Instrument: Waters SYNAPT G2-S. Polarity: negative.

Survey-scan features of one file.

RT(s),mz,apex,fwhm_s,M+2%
366,343.118,1.8e3,37,-
366,425.143,1.6e3,24,-
366,231.051,6.0e2,20,-
371,455.154,1.8e3,32,-
371,325.128,1.6e3,12,-
371,319.120,1.4e3,12,-
371,243.066,8.1e2,32,-
375,245.080,1.9e3,37,-
375,451.122,1.2e3,29,-
375,369.227,9.3e2,73,-
378,405.174,1.5e3,25,-
378,487.217,1.2e3,25,-
378,375.200,8.9e2,61,-
378,303.084,7.2e2,37,-
383,155.108,2.0e3,32,-
383,359.169,1.9e3,29,-
383,295.165,1.7e3,34,-
383,503.248,1.7e3,32,-
383,525.230,1.6e3,29,-
383,285.170,1.6e3,25,-
383,297.169,1.4e3,46,-
383,535.310,1.3e3,25,-
383,307.155,1.3e3,22,-
383,578.228,1.2e3,37,-
383,401.180,1.1e3,57,-
383,501.231,9.0e2,37,-
383,209.118,7.1e2,49,-
387,345.537,2.0e3,41,-
387,311.150,1.5e3,25,-
387,295.154,1.3e3,41,-
387,533.294,1.2e3,36,-
387,257.139,1.2e3,25,-
387,259.154,9.2e2,25,-
387,471.221,8.6e2,78,-
387,287.185,6.3e2,29,-
392,327.216,1.7e3,17,-
392,299.185,1.3e3,49,-
392,485.236,1.3e3,66,-
395,361.185,1.4e3,20,-
395,461.182,1.0e3,37,-
